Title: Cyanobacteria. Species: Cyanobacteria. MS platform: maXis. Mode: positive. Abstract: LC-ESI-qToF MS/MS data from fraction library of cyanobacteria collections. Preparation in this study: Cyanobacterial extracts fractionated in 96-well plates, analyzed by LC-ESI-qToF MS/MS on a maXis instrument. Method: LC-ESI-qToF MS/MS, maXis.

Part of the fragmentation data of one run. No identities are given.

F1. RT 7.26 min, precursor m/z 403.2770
101.0106:5.6
135.0545:5.6
165.0058:5.9
190.1717:6.2
225.0986:6.4
236.0835:6.2
325.2128:31.9
345.1470:5.9
347.2037:10.2
359.1941:5.8
360.1887:7.2
360.3115:5.6
389.0350:6.0
403.2826:100.0

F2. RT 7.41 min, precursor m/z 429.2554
147.0743:7.1
158.9631:8.8
226.9516:29.8
239.0962:7.8
273.0847:7.2
292.9168:7.6
322.1009:7.6
341.1732:10.7
346.1414:8.2
359.1893:13.5
389.2628:6.8
415.0464:9.0
427.2774:7.1
429.2617:100.0

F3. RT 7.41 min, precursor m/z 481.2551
97.0982:6.6
157.1248:6.5
189.1377:7.1
212.1477:6.3
284.1539:7.5
311.8744:6.5
354.9543:6.3
356.1403:8.0
443.3664:8.0
459.3325:6.5
462.3575:6.6
479.3358:6.5
479.4692:6.5
481.2601:100.0

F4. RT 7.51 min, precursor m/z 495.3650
229.2136:43.8
257.1946:21.2
267.1631:66.3
268.1677:17.9
275.2063:16.2
285.1731:100.0
303.1841:69.3
304.1870:20.1
362.2970:20.5
371.2967:62.4
371.8038:47.1
372.2998:18.4
380.3061:44.7
380.8064:37.6

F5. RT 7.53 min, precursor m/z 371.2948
141.9603:27.0
267.1617:26.1
273.1819:100.0
282.1304:37.5
283.1391:25.1
285.1768:43.1
292.1416:25.1
301.1398:27.0
307.1936:26.1
323.1530:29.4
342.7293:25.1
346.1581:25.1
369.2129:26.5
369.2413:50.7

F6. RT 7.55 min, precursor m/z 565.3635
179.0732:12.7
181.0478:10.1
233.0816:5.8
247.1970:7.1
267.7637:7.5
273.1580:5.6
273.1817:12.9
274.1873:9.6
405.2289:5.8
411.1239:6.1
414.8978:5.7
464.2718:6.1
533.8297:7.5
565.3708:100.0

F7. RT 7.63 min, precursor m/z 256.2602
95.0909:59.3
102.0899:60.5
133.1049:100.0
144.1354:61.7
176.0641:61.7
177.1936:62.8
183.9114:91.9
197.9097:59.3
199.0425:71.0
202.0895:80.2
203.0896:68.6
217.1378:68.6
241.0122:76.8
241.1420:80.2

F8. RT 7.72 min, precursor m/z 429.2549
138.9896:28.9
158.9646:37.8
167.1837:31.1
180.1012:30.0
219.0542:28.3
226.9527:100.0
296.1587:36.7
301.2023:28.3
340.2838:33.3
345.1992:27.8
375.0851:28.3
385.2407:26.7
389.0354:30.6
390.2691:27.2

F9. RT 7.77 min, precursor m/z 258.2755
102.0956:8.9
104.1390:8.3
107.9698:8.3
207.1081:10.5
209.1209:11.5
213.1088:8.3
218.9242:8.8
225.1164:8.8
227.1246:9.6
235.1400:9.1
241.1353:13.3
249.1030:9.1
256.2611:20.9
258.2793:100.0

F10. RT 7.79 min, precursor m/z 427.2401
185.1167:5.3
192.1776:6.0
203.1372:5.1
228.1214:5.1
272.1682:5.7
296.1634:7.6
301.1441:5.3
315.1237:7.8
331.0899:5.1
337.3300:5.2
389.1600:6.4
424.2534:5.7
425.2928:8.8
427.2446:100.0

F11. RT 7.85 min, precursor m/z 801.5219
221.1174:3.8
226.9564:5.9
262.9258:4.4
411.1107:4.7
412.2595:100.0
412.3233:7.0
413.2650:32.0
414.2664:7.8
417.8098:3.7
430.2776:10.0
527.1812:3.7
568.7753:3.8
783.4400:4.7
801.5316:19.1

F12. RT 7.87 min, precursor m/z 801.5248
227.1574:3.1
409.3534:3.3
412.2609:100.0
412.4196:3.5
413.2684:27.0
414.2703:8.5
429.7852:3.5
430.2698:8.3
432.2810:3.9
635.8757:3.3
704.9448:3.7
772.9357:3.9
799.4619:3.3
801.5312:13.0

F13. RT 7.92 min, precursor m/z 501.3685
173.0525:7.3
226.9543:21.8
259.1122:6.1
369.0258:6.3
393.2539:6.0
401.9732:6.0
419.6537:6.2
425.3567:6.3
470.2921:6.3
470.7670:6.2
471.8040:6.2
485.9941:6.9
498.5885:6.7
501.3760:100.0

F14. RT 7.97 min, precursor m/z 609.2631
221.0940:9.1
392.6782:9.1
475.2406:9.1
477.2195:9.7
477.2586:15.2
493.2480:10.5
503.2458:12.4
519.2147:10.9
531.2340:12.8
532.2407:14.1
550.2515:42.4
559.2297:13.3
591.2634:22.2
609.2692:100.0

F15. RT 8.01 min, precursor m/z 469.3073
191.2357:30.4
235.2138:32.4
266.0927:31.1
302.1670:34.5
346.2356:31.1
354.8735:30.4
398.2562:35.8
466.2710:35.1
466.5309:100.0
466.7439:33.8
467.2213:35.1
467.3124:35.8
467.5408:90.6
467.8057:32.4

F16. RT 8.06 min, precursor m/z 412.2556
288.9390:63.5
299.1950:67.6
328.0877:66.2
328.2175:73.0
343.1606:67.6
368.3005:74.3
371.2425:100.0
388.9016:64.9
391.1578:78.4
393.2627:90.6
402.7206:70.3
409.2011:82.4
409.2860:71.6
410.3090:83.8

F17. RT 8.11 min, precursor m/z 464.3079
100.0727:86.7
135.0499:83.4
171.1369:85.0
282.8010:83.4
287.1926:83.4
309.1888:83.4
338.2049:85.0
394.2322:100.0
421.2749:78.3
427.2645:83.4
428.3595:86.7
443.2505:95.0
457.3355:81.7
461.3881:81.7

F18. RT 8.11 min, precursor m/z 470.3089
130.9390:71.0
181.9488:85.5
182.9839:100.0
217.1083:72.6
221.1239:80.6
327.1619:77.4
341.2093:71.0
396.0939:72.6
398.2239:71.0
424.1435:75.8
429.1467:80.6
451.3706:77.4
454.7682:91.9
467.8146:80.6

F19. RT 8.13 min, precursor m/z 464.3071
171.1442:46.7
207.9054:54.3
219.0969:57.2
227.1098:56.2
330.9072:74.3
353.2635:70.5
386.8593:47.6
393.2224:50.5
400.8256:48.6
413.2574:65.7
415.2302:51.4
417.1508:100.0
418.8069:47.6
461.2964:61.0

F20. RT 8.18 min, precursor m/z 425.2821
82.9967:3.7
175.1170:3.9
261.0676:3.8
288.9220:8.3
313.2125:3.8
338.2085:4.1
343.1938:3.8
359.1715:4.1
376.1803:3.8
383.2474:4.1
395.6859:3.7
401.2681:4.5
423.2672:4.1
425.2878:100.0

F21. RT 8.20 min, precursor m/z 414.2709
147.0096:30.9
166.1634:26.8
231.2134:27.9
263.9957:27.3
273.0280:100.0
287.1553:27.3
362.1537:23.7
385.0449:29.4
391.8429:30.9
397.2681:60.9
411.0914:24.2
411.2303:37.6
411.3012:33.5
412.2761:39.7

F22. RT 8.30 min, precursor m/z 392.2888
133.0999:12.6
152.0597:7.2
240.1320:7.3
251.0467:100.0
252.0483:22.2
253.0498:7.2
346.2646:6.8
347.1948:6.5
351.1296:8.3
352.2606:9.5
365.2548:6.6
371.7577:8.0
380.6714:7.2
392.2875:26.1

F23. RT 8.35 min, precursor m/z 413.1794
109.0667:7.6
147.1209:10.7
166.1560:8.1
177.1353:8.3
271.2176:7.6
273.0306:100.0
273.2181:17.4
274.0320:10.1
292.0378:9.9
313.1741:8.6
325.7993:7.8
350.4145:10.2
371.1570:8.0
411.6774:9.5

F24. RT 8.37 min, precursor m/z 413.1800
109.0637:3.0
123.0844:2.2
140.0518:3.1
210.9726:2.2
225.1669:2.0
267.1773:2.5
273.0285:26.3
274.0352:2.6
339.8754:2.1
370.2505:2.1
371.6804:2.1
379.2431:2.7
379.7433:2.1
413.1851:100.0

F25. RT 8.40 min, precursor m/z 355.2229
161.0361:6.8
177.0871:6.4
220.9372:6.7
286.2012:7.9
288.9205:7.3
306.6700:7.0
313.3197:6.7
315.6931:6.7
318.9620:6.4
331.3018:6.3
335.2864:11.3
353.2722:8.6
353.2863:7.2
355.2281:100.0

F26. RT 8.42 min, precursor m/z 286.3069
98.9666:5.5
107.9698:6.3
123.1185:5.6
191.0260:7.4
205.0110:5.2
211.0219:5.1
220.9320:9.4
240.0054:5.4
262.1882:6.5
263.0585:6.4
265.1480:5.2
268.3010:8.6
284.2951:11.6
286.3111:100.0

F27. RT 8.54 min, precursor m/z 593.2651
124.0533:8.6
158.9615:14.1
217.0460:8.2
263.1291:6.7
269.0673:10.1
339.1855:7.3
443.1570:7.6
469.7438:6.8
505.2177:7.6
533.2578:13.4
534.2601:19.4
535.2567:7.6
565.3152:7.4
593.2738:100.0

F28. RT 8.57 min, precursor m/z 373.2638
98.9291:8.0
109.1041:8.4
123.0117:8.0
147.1110:7.8
209.0751:8.4
238.2206:8.9
295.8854:11.0
301.1779:8.6
315.2306:8.0
320.1118:9.3
347.6624:10.1
371.1096:10.2
371.2972:8.0
373.2678:100.0

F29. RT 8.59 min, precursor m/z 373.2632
150.0659:64.5
159.0571:77.4
237.8457:92.0
288.1915:88.7
295.1939:83.9
311.2040:100.0
319.8871:66.1
322.1981:67.7
330.7172:72.5
333.2884:87.1
350.1865:69.3
371.2257:58.1
371.2650:54.8

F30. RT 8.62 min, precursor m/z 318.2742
93.0713:37.6
98.9606:38.7
108.0816:100.0
129.0621:48.4
244.0927:48.4
257.0819:55.9
291.2063:77.4
292.8150:45.2
294.0902:38.7
296.6934:39.8
316.0681:43.0
316.2263:47.3
316.3123:53.7
